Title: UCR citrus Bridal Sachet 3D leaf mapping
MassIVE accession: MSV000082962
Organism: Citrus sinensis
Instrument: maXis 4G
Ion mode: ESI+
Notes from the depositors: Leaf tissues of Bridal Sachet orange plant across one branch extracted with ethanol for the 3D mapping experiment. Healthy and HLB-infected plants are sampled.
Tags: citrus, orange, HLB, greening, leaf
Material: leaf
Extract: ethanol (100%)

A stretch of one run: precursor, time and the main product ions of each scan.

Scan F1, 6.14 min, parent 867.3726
91.0555(3)
133.0916(2)
173.0404(2)
277.0800(2)
298.1625(2)
333.1074(2)
333.2175(2)
337.1070(2)
355.1285(2)
365.1494(3)
383.0939(2)
405.0049(3)
415.2316(3)
437.1858(3)
438.2015(4)
449.3416(2)
450.2759(2)
453.1089(4)
453.1653(100)
454.1690(27)
455.1682(13)
456.1727(2)
471.1076(2)
501.3667(2)
588.6268(2)
641.2324(3)
688.3937(2)
707.4297(2)
748.3767(2)
858.9534(2)

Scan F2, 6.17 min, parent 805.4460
123.0139(3)
135.0765(2)
157.0684(3)
185.0349(3)
187.0704(2)
235.1505(2)
273.0949(3)
295.9073(2)
374.1239(3)
389.1207(3)
389.2375(2)
391.2476(12)
437.1904(100)
438.1973(27)
439.1961(6)
440.1977(5)
450.2446(3)
461.3341(2)
480.9013(3)
501.9651(3)
558.1492(2)
623.4397(3)
627.2440(3)
641.8892(3)
679.3505(2)
683.7885(2)
700.0727(2)
759.4014(2)
762.6594(3)
766.9778(2)
802.5200(6)

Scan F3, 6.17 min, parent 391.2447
120.0661(3)
145.1614(3)
169.0100(3)
195.0104(4)
197.0405(2)
223.0342(2)
227.1291(2)
243.0627(2)
255.1272(3)
267.0462(3)
270.0479(2)
285.0666(6)
288.0610(5)
302.0357(2)
313.0757(2)
315.0475(2)
326.0688(2)
328.1060(3)
329.0266(2)
331.0790(10)
332.0729(4)
332.0999(2)
341.0776(3)
343.0410(6)
344.0501(5)
347.1784(3)
349.2079(4)
355.0754(3)
356.0881(4)
359.0706(20)
360.0303(3)
360.0802(6)
362.3283(2)
374.0949(6)
389.1221(49)
391.2445(100)

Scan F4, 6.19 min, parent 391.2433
109.0638(5)
109.0987(6)
128.1145(4)
169.0079(4)
169.0953(4)
176.0388(5)
186.0665(4)
197.0067(5)
242.0349(4)
270.0871(5)
273.0384(7)
273.1059(4)
286.0469(4)
288.0638(10)
303.1449(4)
310.0780(4)
314.0688(6)
326.2402(5)
331.0833(17)
341.0552(5)
343.0698(4)
356.0955(10)
358.1528(4)
359.0782(24)
360.0772(7)
368.1093(6)
369.1752(4)
373.0887(4)
374.1029(19)
375.2404(4)
379.1107(4)
389.0371(4)
389.1223(96)
389.1845(6)
389.2419(5)
391.2437(100)

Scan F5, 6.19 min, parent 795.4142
135.1126(13)
169.0949(7)
197.1138(8)
227.1288(7)
245.1173(12)
272.0400(11)
277.2125(7)
283.0574(8)
298.1577(8)
333.2000(8)
367.1732(7)
385.1818(9)
391.2447(8)
411.1007(10)
412.1417(11)
437.1967(18)
476.4459(12)
487.2719(11)
513.2827(8)
529.2164(9)
559.3643(8)
568.2756(9)
569.3059(8)
606.2397(7)
679.3558(9)
680.3179(7)
707.4039(8)
709.3428(12)
773.4407(11)
777.3916(7)
778.4229(14)
791.4402(8)
792.3527(8)
792.4026(7)
793.4426(28)
795.4114(100)

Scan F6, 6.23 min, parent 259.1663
81.0694(17)
96.0501(10)
97.0643(11)
112.9857(9)
131.0003(15)
149.0084(17)
188.0659(9)
223.0498(9)
235.0564(16)
259.1642(100)

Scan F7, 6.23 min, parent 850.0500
121.0950(8)
187.0231(8)
203.0193(9)
213.9583(10)
229.9190(9)
245.9327(39)
254.9627(10)
287.1128(10)
303.9362(9)
349.1912(7)
372.1708(9)
389.1037(8)
392.0522(8)
437.1791(9)
475.0379(8)
480.2175(11)
488.4726(8)
523.3224(11)
523.3613(9)
557.1792(8)
604.0739(9)
639.5168(8)
653.4027(9)
675.9818(13)
688.7602(9)
701.7299(8)
801.1037(8)
807.3939(12)
807.9982(100)
808.8836(10)
808.9427(13)
809.0039(19)
810.0002(12)
810.3272(9)
845.5123(11)
850.0451(40)

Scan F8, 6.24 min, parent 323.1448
119.0837(12)
147.0538(9)
149.0130(8)
153.1283(12)
197.9639(12)
220.1003(19)
230.9746(8)
245.2266(6)
254.9611(9)
265.1467(11)
285.0969(9)
303.2019(11)
305.2382(10)
306.2413(6)
307.0442(9)
323.1428(100)

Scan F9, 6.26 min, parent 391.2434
139.1068(2)
179.0352(2)
192.1030(3)
223.0476(2)
230.0039(3)
259.0557(5)
269.1097(3)
270.0464(3)
273.0269(2)
277.1447(2)
288.0667(2)
298.0424(3)
310.1287(2)
313.0737(8)
316.0605(3)
325.0646(3)
326.0759(3)
327.0426(2)
331.0767(2)
331.1115(3)
332.8884(3)
332.9204(3)
337.1567(2)
341.0691(4)
342.0675(7)
346.1507(3)
347.1771(2)
349.1886(3)
356.0898(5)
357.0655(2)
359.0770(14)
360.0776(3)
362.1042(2)
373.0850(3)
389.1242(88)
391.2445(100)

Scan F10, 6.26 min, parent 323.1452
121.1039(7)
143.0843(7)
158.9850(9)
172.9478(6)
191.0570(11)
191.1393(10)
195.0972(11)
200.8609(13)
204.0634(5)
208.9519(11)
219.2049(10)
239.1861(9)
265.1821(10)
275.1985(7)
278.1515(9)
300.1551(4)
304.2079(8)
321.1304(7)
321.2483(7)
323.1467(100)

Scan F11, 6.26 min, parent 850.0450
91.0399(8)
165.0623(8)
225.0041(8)
232.9368(12)
243.1030(8)
259.2112(9)
261.9686(12)
284.1232(8)
285.1001(10)
317.9292(10)
319.9313(12)
333.2841(16)
391.2315(10)
431.9372(13)
437.1897(37)
442.1089(10)
442.2129(9)
457.2575(10)
543.9725(9)
549.1315(10)
552.0203(9)
583.9745(10)
658.7264(9)
669.2997(18)
675.9663(10)
723.6861(9)
792.2000(8)
795.6588(8)
807.9084(8)
807.9998(100)
809.0032(41)
835.3707(9)
836.4241(8)
845.5193(11)
846.5281(11)
850.0438(22)

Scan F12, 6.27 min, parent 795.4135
145.0996(12)
147.0567(14)
148.0468(15)
191.1092(13)
209.1138(14)
221.1425(12)
233.0237(11)
277.2113(13)
283.1038(12)
355.9937(13)
391.2357(13)
407.2354(22)
407.2824(12)
413.1780(12)
426.1438(16)
429.1657(11)
442.1181(14)
515.2295(14)
541.2278(14)
547.1320(13)
555.2338(13)
576.3757(12)
597.5989(14)
600.9259(14)
618.6931(14)
627.2167(13)
667.3270(33)
669.0952(15)
688.3948(12)
707.3917(22)
711.3445(15)
731.2948(13)
774.4491(13)
791.4219(15)
793.4035(28)
795.4150(100)
